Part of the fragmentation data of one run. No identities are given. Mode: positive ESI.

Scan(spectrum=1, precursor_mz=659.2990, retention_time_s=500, peaks={89.060: 4, 133.088: 7, 163.119: 3, 221.149: 3, 361.201: 4, 656.418: 6, 656.459: 6, 657.315: 3, 657.387: 7, 657.465: 100, 659.301: 67})

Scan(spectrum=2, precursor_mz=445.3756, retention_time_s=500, peaks={95.086: 4, 109.104: 4, 135.119: 5, 137.133: 4, 149.137: 4, 159.121: 4, 173.101: 6, 175.115: 8, 179.070: 5, 191.108: 10, 259.035: 6, 287.207: 11, 315.105: 4, 389.174: 7, 391.340: 4, 409.357: 6, 427.367: 14, 443.342: 100})

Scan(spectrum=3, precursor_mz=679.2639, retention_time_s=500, peaks={195.135: 1, 215.131: 2, 337.111: 44, 338.112: 11, 365.143: 100, 366.145: 19, 367.153: 2, 393.096: 2, 525.186: 2, 581.250: 7, 582.250: 2, 637.320: 5, 638.317: 3, 675.476: 13, 676.480: 38, 677.383: 2, 677.485: 14})

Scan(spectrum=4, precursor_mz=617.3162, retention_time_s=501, peaks={179.071: 10, 259.039: 11, 269.141: 20, 275.037: 8, 315.102: 33, 389.178: 14, 393.977: 11, 413.985: 9, 455.992: 9, 476.001: 11, 477.995: 27, 540.014: 63, 558.023: 17, 561.255: 15, 613.930: 9, 614.442: 17, 615.445: 16, 617.317: 100})

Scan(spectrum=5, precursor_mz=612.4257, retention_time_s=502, peaks={117.091: 3, 133.089: 3, 180.992: 2, 199.003: 1, 269.142: 4, 283.268: 14, 284.273: 3, 315.104: 4, 317.180: 1, 389.176: 2, 389.256: 2, 561.261: 2, 609.343: 3, 609.413: 4, 609.921: 3, 610.343: 1, 610.422: 2, 612.426: 100})

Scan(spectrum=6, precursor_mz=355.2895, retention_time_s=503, peaks={81.069: 6, 85.103: 5, 95.087: 19, 109.104: 8, 137.133: 6, 163.151: 6, 355.287: 100})

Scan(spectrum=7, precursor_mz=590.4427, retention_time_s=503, peaks={87.046: 4, 99.082: 2, 108.088: 3, 115.076: 2, 117.093: 7, 157.125: 3, 175.135: 3, 180.996: 2, 209.062: 1, 215.132: 2, 229.181: 1, 233.180: 1, 265.123: 1, 411.369: 2, 587.255: 1, 587.423: 100, 587.908: 1, 588.427: 44})

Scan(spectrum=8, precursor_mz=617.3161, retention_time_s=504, peaks={179.072: 11, 259.036: 10, 269.142: 24, 275.032: 7, 315.102: 34, 389.176: 16, 413.983: 9, 415.977: 9, 455.993: 13, 476.000: 11, 477.998: 22, 540.013: 60, 558.024: 26, 561.251: 8, 613.927: 7, 614.438: 21, 615.443: 15, 617.316: 100})

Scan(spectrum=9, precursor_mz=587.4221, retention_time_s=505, peaks={87.046: 4, 99.081: 2, 108.088: 3, 115.078: 2, 117.093: 2, 133.087: 1, 137.110: 1, 157.125: 1, 166.135: 1, 175.136: 2, 183.142: 1, 233.182: 1, 261.129: 1, 411.364: 1, 584.393: 1, 584.430: 2, 585.443: 15, 587.422: 100})

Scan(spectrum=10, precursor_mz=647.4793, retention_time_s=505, peaks={133.087: 2, 184.076: 3, 207.104: 1, 337.110: 100, 338.113: 10, 519.266: 1, 644.385: 1, 644.484: 3, 645.458: 5, 647.482: 53})

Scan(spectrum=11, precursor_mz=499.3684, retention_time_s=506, peaks={455.358: 1, 496.345: 1, 496.377: 1, 497.390: 5, 499.368: 100})

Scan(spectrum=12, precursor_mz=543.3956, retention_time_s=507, peaks={215.132: 2, 251.059: 3, 337.110: 3, 540.367: 4, 541.415: 13, 543.395: 100})

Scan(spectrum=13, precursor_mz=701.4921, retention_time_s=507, peaks={89.061: 1, 133.089: 1, 177.115: 1, 309.284: 1, 310.289: 1, 311.289: 1, 337.115: 1, 365.144: 1, 699.492: 1, 701.493: 100})

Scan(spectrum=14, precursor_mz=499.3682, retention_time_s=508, peaks={123.085: 2, 496.361: 2, 497.341: 5, 497.387: 11, 499.366: 100})

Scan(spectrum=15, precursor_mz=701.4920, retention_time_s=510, peaks={133.089: 1, 309.282: 2, 310.285: 2, 311.288: 1, 365.139: 1, 698.437: 1, 699.482: 2, 699.949: 1, 701.491: 100})

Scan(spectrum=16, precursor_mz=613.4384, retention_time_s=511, peaks={133.086: 1, 310.281: 1, 311.294: 1, 317.178: 1, 427.360: 1, 610.346: 1, 610.449: 1, 611.416: 21, 611.919: 12, 613.438: 100})

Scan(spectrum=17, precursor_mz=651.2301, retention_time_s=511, peaks={133.087: 1, 149.062: 1, 184.075: 1, 309.284: 20, 310.289: 4, 337.110: 100, 338.115: 22, 339.117: 3, 648.438: 3, 648.934: 2, 649.438: 2})

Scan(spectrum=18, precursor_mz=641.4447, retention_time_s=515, peaks={117.093: 3, 133.087: 1, 157.105: 1, 175.136: 2, 297.285: 1, 305.163: 4, 306.165: 1, 325.203: 4, 331.208: 1, 337.109: 2, 389.253: 1, 447.299: 2, 505.339: 1, 621.424: 1, 638.444: 2, 638.928: 1, 639.406: 2, 641.446: 100})

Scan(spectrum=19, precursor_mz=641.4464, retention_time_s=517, peaks={117.094: 2, 157.108: 1, 175.135: 2, 233.178: 2, 297.285: 1, 305.162: 4, 306.169: 1, 325.204: 3, 331.215: 1, 337.110: 2, 389.258: 2, 447.298: 1, 505.341: 1, 563.382: 1, 638.420: 2, 639.399: 1, 639.441: 1, 641.446: 100})

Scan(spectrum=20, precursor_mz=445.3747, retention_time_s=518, peaks={95.084: 6, 121.102: 6, 135.119: 5, 145.102: 7, 147.116: 5, 149.132: 5, 159.119: 6, 161.138: 8, 169.093: 5, 173.095: 5, 179.072: 7, 199.152: 5, 231.140: 6, 259.047: 9, 333.112: 7, 389.176: 12, 427.361: 9, 443.343: 100})

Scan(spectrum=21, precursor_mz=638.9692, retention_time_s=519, peaks={81.032: 26, 99.082: 26, 117.093: 65, 175.133: 47, 199.136: 50, 305.160: 39, 313.207: 35, 325.202: 75, 326.207: 28, 337.110: 100, 389.256: 43, 447.299: 54, 505.336: 47, 563.387: 42, 621.431: 31, 635.447: 40, 635.487: 31, 637.433: 66})

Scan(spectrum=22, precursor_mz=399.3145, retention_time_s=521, peaks={67.056: 3, 95.090: 3, 109.103: 26, 397.341: 5, 399.315: 100})

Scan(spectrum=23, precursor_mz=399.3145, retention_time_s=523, peaks={95.087: 4, 109.102: 16, 397.299: 4, 399.315: 100})

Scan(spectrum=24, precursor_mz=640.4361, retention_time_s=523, peaks={89.061: 5, 115.078: 7, 173.120: 3, 177.118: 3, 227.168: 3, 305.161: 10, 311.186: 4, 325.202: 14, 337.108: 8, 338.115: 2, 365.345: 3, 637.417: 4, 637.514: 6, 637.918: 3, 638.422: 4, 638.508: 3, 638.915: 3, 640.437: 100})

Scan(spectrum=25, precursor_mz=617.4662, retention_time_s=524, peaks={289.944: 4, 291.943: 3, 331.958: 6, 351.964: 4, 353.959: 4, 393.975: 13, 413.980: 10, 415.978: 13, 455.993: 12, 457.986: 4, 476.002: 16, 477.994: 24, 540.012: 67, 541.014: 3, 558.021: 23, 614.444: 3, 615.448: 8, 617.468: 100})

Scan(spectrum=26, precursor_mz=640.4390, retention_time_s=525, peaks={89.060: 3, 99.082: 2, 115.078: 7, 117.097: 2, 305.158: 5, 325.205: 14, 326.207: 4, 337.111: 17, 365.347: 3, 387.240: 3, 503.322: 2, 637.325: 3, 637.428: 6, 638.411: 6, 638.920: 3, 640.436: 100})

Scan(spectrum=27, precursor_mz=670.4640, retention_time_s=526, peaks={117.093: 4, 157.107: 1, 175.136: 3, 186.130: 1, 311.299: 1, 313.204: 1, 331.215: 1, 365.139: 1, 389.254: 2, 429.286: 1, 447.299: 1, 505.336: 1, 563.383: 2, 667.393: 1, 667.518: 5, 668.480: 2, 668.526: 2, 670.466: 100})

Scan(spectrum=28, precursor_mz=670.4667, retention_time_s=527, peaks={117.093: 3, 157.104: 1, 175.135: 2, 186.128: 2, 233.179: 1, 313.204: 1, 331.214: 1, 365.140: 1, 389.255: 1, 447.297: 2, 505.347: 2, 506.344: 1, 563.384: 1, 621.430: 1, 667.447: 2, 667.513: 2, 668.520: 2, 670.466: 100})

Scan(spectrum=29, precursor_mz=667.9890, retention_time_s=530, peaks={99.082: 23, 115.079: 24, 117.094: 99, 157.106: 45, 157.125: 31, 175.135: 62, 186.128: 20, 233.179: 47, 313.202: 39, 331.216: 43, 389.256: 100, 447.300: 69, 505.342: 53, 563.384: 51, 621.430: 44, 622.439: 21, 664.474: 32, 665.499: 52})

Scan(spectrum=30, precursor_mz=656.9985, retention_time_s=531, peaks={115.078: 36, 117.093: 100, 157.107: 21, 157.123: 16, 175.136: 57, 233.179: 26, 305.162: 29, 313.203: 30, 331.212: 18, 389.256: 52, 447.299: 54, 505.340: 49, 563.383: 39, 621.430: 31, 653.448: 26, 653.945: 19, 654.443: 20, 655.497: 20})

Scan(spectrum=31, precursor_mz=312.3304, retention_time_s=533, peaks={88.077: 12, 105.035: 21, 135.081: 2, 149.030: 3, 149.062: 100, 150.067: 4, 310.315: 4, 312.332: 78})

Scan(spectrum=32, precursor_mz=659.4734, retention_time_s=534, peaks={99.079: 8, 115.076: 60, 117.092: 19, 173.120: 9, 175.135: 17, 305.163: 25, 311.185: 9, 329.198: 8, 387.237: 17, 389.258: 10, 445.281: 12, 447.296: 17, 503.330: 13, 505.342: 11, 563.384: 11, 619.410: 8, 621.426: 8, 657.497: 100})

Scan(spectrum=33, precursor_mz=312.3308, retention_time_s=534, peaks={88.076: 12, 105.035: 27, 106.039: 3, 116.974: 4, 118.971: 5, 139.991: 2, 149.062: 100, 150.065: 7, 310.314: 3, 312.331: 50})

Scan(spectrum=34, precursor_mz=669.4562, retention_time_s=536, peaks={115.078: 7, 117.093: 2, 143.110: 2, 157.108: 2, 169.014: 3, 197.011: 5, 215.022: 2, 325.200: 2, 365.142: 5, 389.260: 3, 666.498: 3, 666.764: 4, 667.093: 3, 667.394: 3, 667.455: 5, 667.518: 8, 667.954: 3, 669.458: 100})

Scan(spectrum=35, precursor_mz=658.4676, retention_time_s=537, peaks={81.033: 3, 115.077: 26, 133.087: 6, 185.121: 3, 305.162: 15, 311.297: 3, 387.239: 7, 445.280: 4, 446.289: 3, 447.298: 4, 503.324: 4, 561.369: 4, 632.439: 7, 632.944: 4, 655.441: 100, 655.945: 64, 656.444: 35, 656.952: 11})

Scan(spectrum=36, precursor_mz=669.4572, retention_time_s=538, peaks={115.077: 12, 117.095: 4, 133.088: 4, 143.108: 3, 197.011: 5, 215.015: 3, 325.202: 4, 365.141: 15, 619.413: 3, 666.456: 6, 666.512: 4, 666.756: 5, 667.433: 8, 667.471: 12, 667.515: 12, 669.458: 100})

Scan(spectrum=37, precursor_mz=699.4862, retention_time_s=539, peaks={117.091: 4, 175.135: 3, 177.114: 1, 186.128: 2, 233.177: 2, 255.159: 1, 311.301: 2, 349.188: 2, 389.257: 2, 447.297: 2, 505.341: 3, 563.380: 2, 564.382: 1, 621.427: 2, 696.461: 1, 697.473: 2, 697.975: 1, 699.486: 100})

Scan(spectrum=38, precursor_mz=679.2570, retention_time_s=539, peaks={87.045: 4, 99.080: 3, 108.087: 3, 115.078: 3, 117.092: 9, 137.107: 2, 157.125: 4, 159.142: 2, 175.134: 5, 233.180: 2, 243.102: 2, 337.109: 46, 338.112: 9, 339.115: 2, 365.140: 100, 366.144: 22, 367.147: 3, 677.474: 2})

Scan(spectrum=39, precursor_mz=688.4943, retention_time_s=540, peaks={99.082: 20, 115.077: 24, 117.091: 100, 157.106: 23, 175.135: 85, 233.177: 38, 313.203: 27, 331.211: 27, 389.255: 73, 447.296: 89, 448.302: 20, 505.341: 64, 563.383: 43, 564.384: 26, 621.428: 46, 679.466: 35, 686.463: 37, 686.962: 21})

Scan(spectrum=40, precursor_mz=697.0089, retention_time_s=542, peaks={99.082: 31, 115.076: 24, 117.092: 100, 157.104: 24, 157.123: 27, 175.135: 70, 186.126: 43, 233.179: 37, 255.163: 23, 331.212: 36, 389.256: 73, 447.298: 83, 505.338: 77, 563.384: 62, 621.424: 40, 679.465: 41, 694.469: 22, 695.469: 23})

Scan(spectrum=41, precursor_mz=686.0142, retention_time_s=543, peaks={108.087: 16, 115.076: 62, 117.092: 100, 157.107: 22, 157.122: 24, 175.135: 71, 233.176: 31, 255.160: 21, 313.203: 20, 331.212: 37, 387.243: 18, 389.256: 68, 445.282: 19, 447.297: 93, 505.341: 71, 563.383: 53, 621.427: 43, 679.467: 42})

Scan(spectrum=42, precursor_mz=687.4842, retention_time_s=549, peaks={115.077: 12, 117.092: 3, 157.125: 4, 173.115: 3, 175.134: 4, 311.188: 2, 329.196: 4, 387.242: 7, 389.256: 4, 445.281: 4, 661.456: 3, 661.960: 5, 677.446: 3, 684.462: 100, 684.862: 3, 684.963: 86, 685.466: 38, 685.968: 11})

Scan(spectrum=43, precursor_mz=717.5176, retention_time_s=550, peaks={99.081: 33, 115.077: 29, 117.092: 100, 157.106: 35, 157.123: 23, 175.137: 65, 186.127: 25, 233.178: 42, 313.203: 24, 331.215: 21, 389.254: 67, 447.298: 61, 505.342: 44, 563.382: 46, 564.389: 15, 621.427: 36, 679.465: 29, 715.538: 52})

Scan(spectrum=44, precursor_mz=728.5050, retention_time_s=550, peaks={117.092: 4, 157.105: 2, 175.135: 3, 186.125: 2, 233.180: 1, 389.257: 3, 447.297: 3, 505.341: 4, 563.387: 2, 621.419: 2, 679.470: 2, 724.977: 7, 725.501: 8, 725.840: 8, 725.985: 2, 726.174: 5, 726.516: 3, 728.507: 100})

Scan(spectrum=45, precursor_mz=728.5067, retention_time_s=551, peaks={117.092: 3, 157.106: 2, 175.135: 3, 186.127: 1, 233.178: 1, 389.254: 3, 447.296: 3, 448.305: 1, 505.340: 3, 563.384: 2, 621.421: 1, 679.470: 2, 724.974: 3, 725.497: 4, 725.840: 3, 726.179: 3, 726.510: 2, 728.507: 100})

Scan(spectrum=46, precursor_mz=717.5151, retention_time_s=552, peaks={108.087: 21, 115.077: 26, 117.092: 100, 157.106: 38, 157.124: 31, 175.134: 74, 186.128: 33, 233.179: 53, 313.204: 21, 331.213: 22, 389.255: 88, 447.296: 72, 448.301: 24, 505.338: 71, 563.383: 59, 621.428: 50, 679.465: 46, 715.538: 22})

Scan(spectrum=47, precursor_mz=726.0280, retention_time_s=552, peaks={117.092: 71, 157.106: 29, 157.124: 24, 175.134: 58, 186.126: 35, 215.150: 19, 233.178: 30, 313.200: 22, 331.212: 19, 389.255: 47, 447.296: 66, 505.337: 68, 563.383: 41, 564.389: 20, 621.429: 28, 679.462: 29, 723.404: 20, 724.473: 100})

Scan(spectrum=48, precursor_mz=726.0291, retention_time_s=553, peaks={117.093: 100, 157.106: 40, 157.125: 34, 175.135: 74, 186.126: 46, 233.179: 53, 313.202: 31, 331.214: 33, 389.255: 87, 447.299: 84, 448.303: 24, 505.343: 81, 563.384: 71, 564.387: 33, 621.425: 57, 679.470: 41, 723.403: 27, 724.474: 74})

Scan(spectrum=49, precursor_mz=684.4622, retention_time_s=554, peaks={81.031: 2, 87.046: 5, 99.082: 3, 115.077: 3, 175.132: 2, 337.104: 4, 338.112: 4, 339.113: 3, 365.140: 7, 366.142: 9, 367.146: 7, 661.466: 5, 661.960: 2, 662.459: 2, 680.947: 18, 681.450: 8, 681.952: 5, 684.463: 100})

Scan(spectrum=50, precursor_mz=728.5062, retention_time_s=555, peaks={117.091: 2, 157.105: 1, 175.135: 2, 186.127: 1, 233.178: 1, 331.214: 1, 337.106: 1, 389.255: 2, 447.297: 3, 505.339: 2, 563.383: 2, 621.428: 2, 679.467: 1, 725.506: 2, 725.838: 3, 726.174: 2, 726.513: 1, 728.507: 100})

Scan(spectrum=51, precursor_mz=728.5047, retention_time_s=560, peaks={99.082: 3, 115.077: 5, 117.092: 5, 175.134: 3, 337.106: 5, 389.253: 2, 447.295: 3, 505.343: 2, 621.418: 2, 679.471: 2, 725.402: 4, 725.504: 23, 725.843: 30, 726.174: 21, 726.500: 15, 726.839: 4, 726.989: 6, 728.504: 100})

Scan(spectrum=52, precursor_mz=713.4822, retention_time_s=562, peaks={87.045: 3, 115.076: 3, 117.091: 3, 157.123: 2, 175.133: 2, 200.125: 1, 233.176: 2, 337.112: 1, 389.254: 2, 447.302: 3, 505.338: 3, 563.378: 3, 621.426: 2, 679.464: 2, 690.479: 2, 690.976: 2, 711.550: 1, 713.483: 100})

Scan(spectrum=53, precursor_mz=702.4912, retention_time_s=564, peaks={87.045: 65, 88.048: 9, 99.081: 19, 117.092: 24, 157.126: 12, 175.134: 15, 200.126: 11, 203.128: 19, 261.172: 10, 337.106: 19, 339.299: 9, 359.207: 9, 365.141: 100, 417.245: 26, 475.291: 24, 533.336: 18, 699.485: 15, 699.980: 10})

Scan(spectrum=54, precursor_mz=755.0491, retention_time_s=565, peaks={99.081: 23, 115.076: 25, 117.092: 93, 157.105: 42, 157.123: 26, 175.135: 81, 186.126: 71, 233.177: 49, 331.211: 32, 389.254: 72, 447.297: 100, 448.301: 24, 505.340: 68, 563.382: 72, 621.421: 55, 622.431: 23, 679.466: 44, 737.504: 34})

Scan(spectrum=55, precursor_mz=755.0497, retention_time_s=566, peaks={115.076: 36, 117.092: 86, 157.105: 40, 157.125: 36, 175.135: 76, 186.127: 54, 215.148: 34, 233.179: 44, 331.212: 31, 389.255: 83, 447.295: 100, 505.339: 84, 563.380: 63, 564.389: 29, 621.423: 66, 679.467: 67, 680.471: 28, 737.509: 45})

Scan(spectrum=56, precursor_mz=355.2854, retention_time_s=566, peaks={354.412: 18, 355.287: 100, 355.415: 5})

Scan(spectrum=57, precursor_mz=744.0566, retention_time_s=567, peaks={99.082: 27, 115.076: 52, 117.092: 100, 157.106: 25, 157.124: 30, 175.135: 84, 186.126: 25, 233.177: 40, 313.202: 23, 331.213: 30, 389.255: 57, 447.296: 80, 448.301: 19, 505.338: 72, 563.382: 63, 621.424: 58, 679.466: 43, 737.506: 39})

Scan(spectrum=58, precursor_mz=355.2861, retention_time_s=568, peaks={354.415: 11, 355.285: 100, 355.418: 4})

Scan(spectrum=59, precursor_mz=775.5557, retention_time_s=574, peaks={115.076: 31, 117.092: 94, 157.106: 30, 157.125: 41, 175.135: 100, 186.127: 47, 233.177: 53, 313.203: 29, 389.254: 84, 447.297: 74, 505.338: 83, 506.343: 33, 563.380: 76, 564.385: 25, 621.426: 55, 622.430: 24, 679.466: 61, 737.511: 42})

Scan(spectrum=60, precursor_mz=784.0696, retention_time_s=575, peaks={99.081: 27, 117.092: 100, 157.105: 42, 157.124: 45, 175.135: 99, 186.125: 48, 215.147: 28, 233.177: 54, 331.210: 32, 371.243: 29, 389.254: 86, 447.297: 85, 505.340: 98, 563.385: 85, 621.423: 70, 622.425: 27, 679.465: 57, 737.511: 38})

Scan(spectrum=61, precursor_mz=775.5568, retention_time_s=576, peaks={115.077: 28, 117.092: 100, 157.106: 29, 157.123: 35, 175.135: 79, 186.126: 38, 233.177: 42, 313.202: 25, 331.213: 23, 389.254: 69, 447.297: 74, 448.300: 22, 505.339: 73, 563.379: 58, 564.386: 22, 621.422: 49, 679.466: 39, 737.509: 37})

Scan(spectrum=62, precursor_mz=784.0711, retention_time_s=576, peaks={115.076: 29, 117.092: 96, 157.107: 43, 157.124: 42, 175.135: 81, 186.126: 54, 215.149: 30, 233.177: 42, 331.210: 30, 389.255: 80, 447.298: 97, 505.337: 100, 506.341: 27, 563.383: 72, 564.383: 32, 621.425: 76, 679.467: 74, 737.512: 39})

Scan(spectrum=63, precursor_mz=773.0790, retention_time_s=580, peaks={99.081: 29, 115.076: 59, 117.092: 100, 157.106: 41, 157.124: 43, 175.135: 74, 186.126: 36, 233.178: 54, 313.202: 29, 331.210: 29, 389.254: 80, 447.297: 97, 505.338: 77, 563.381: 65, 621.424: 64, 679.466: 54, 737.508: 47, 771.523: 91})

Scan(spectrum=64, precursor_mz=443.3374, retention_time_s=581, peaks={172.998: 3, 179.072: 4, 259.034: 3, 315.104: 7, 389.175: 7, 440.515: 4, 441.311: 4, 443.338: 100})

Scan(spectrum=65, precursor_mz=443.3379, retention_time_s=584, peaks={259.034: 6, 315.095: 5, 333.107: 4, 389.173: 6, 440.510: 4, 441.328: 6, 443.338: 100})

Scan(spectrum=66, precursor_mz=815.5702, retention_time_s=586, peaks={117.092: 4, 157.106: 2, 157.124: 2, 175.135: 3, 186.126: 3, 215.149: 2, 233.176: 2, 337.109: 2, 389.258: 4, 447.296: 5, 505.341: 5, 506.342: 2, 563.378: 3, 621.427: 4, 679.463: 3, 737.501: 2, 795.545: 2, 815.568: 100})

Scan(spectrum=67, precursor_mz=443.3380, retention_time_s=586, peaks={179.072: 6, 259.037: 3, 315.101: 9, 371.156: 3, 389.172: 8, 441.324: 4, 443.339: 100})

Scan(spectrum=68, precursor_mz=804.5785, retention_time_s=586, peaks={99.082: 28, 117.092: 93, 157.106: 36, 157.123: 41, 175.134: 84, 186.126: 37, 233.176: 64, 313.202: 25, 331.211: 29, 389.252: 53, 447.295: 100, 505.339: 79, 563.382: 60, 621.422: 61, 679.466: 52, 737.509: 41, 738.511: 25, 795.547: 40})

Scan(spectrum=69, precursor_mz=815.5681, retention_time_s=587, peaks={99.081: 1, 117.092: 4, 157.106: 2, 157.122: 2, 175.134: 3, 186.126: 4, 233.176: 2, 331.212: 1, 389.255: 3, 447.297: 4, 505.341: 4, 563.379: 4, 621.424: 4, 622.421: 1, 679.466: 3, 737.511: 2, 795.547: 2, 815.569: 100})

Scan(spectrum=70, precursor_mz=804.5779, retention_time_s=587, peaks={99.081: 36, 115.076: 27, 117.092: 100, 157.107: 27, 157.122: 31, 175.135: 70, 186.125: 24, 233.177: 47, 331.213: 23, 389.255: 68, 447.297: 81, 505.339: 71, 563.378: 58, 621.421: 59, 622.430: 24, 679.465: 53, 737.507: 42, 795.549: 33})

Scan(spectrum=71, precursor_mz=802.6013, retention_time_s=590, peaks={99.081: 31, 115.076: 49, 117.092: 100, 157.106: 33, 157.123: 42, 175.135: 78, 186.126: 47, 233.176: 51, 313.201: 25, 331.213: 30, 389.255: 69, 447.296: 79, 505.337: 82, 563.380: 70, 621.424: 66, 679.467: 60, 737.509: 41, 795.548: 35})

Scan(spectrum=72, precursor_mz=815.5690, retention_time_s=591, peaks={117.092: 3, 157.106: 2, 157.122: 2, 175.135: 3, 186.126: 3, 215.148: 1, 233.177: 2, 331.214: 1, 389.255: 4, 447.296: 4, 505.340: 4, 563.382: 4, 564.381: 1, 621.425: 3, 679.465: 3, 737.506: 2, 795.552: 2, 815.569: 100})

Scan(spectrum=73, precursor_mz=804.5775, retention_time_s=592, peaks={99.081: 30, 115.076: 52, 117.092: 100, 157.106: 38, 157.123: 36, 175.134: 77, 186.126: 29, 233.177: 41, 389.254: 73, 447.297: 92, 505.338: 75, 563.380: 64, 621.423: 65, 679.465: 61, 737.508: 51, 795.550: 32, 801.044: 57, 801.547: 35})

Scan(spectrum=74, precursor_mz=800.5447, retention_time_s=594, peaks={87.044: 7, 99.081: 6, 115.076: 12, 117.092: 23, 157.106: 8, 157.123: 10, 175.135: 18, 186.125: 8, 233.177: 9, 389.254: 18, 447.294: 16, 505.340: 16, 563.377: 15, 621.421: 12, 679.464: 13, 737.508: 11, 795.548: 9, 800.544: 100})

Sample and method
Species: Homo sapiens
Acquired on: maXis
Preparation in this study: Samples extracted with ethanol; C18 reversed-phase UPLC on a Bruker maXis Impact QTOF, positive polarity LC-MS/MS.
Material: oral cavity swab
Clinical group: healthy late preterm infant
Method: C18 RP-UPLC maXis Impact positive mode
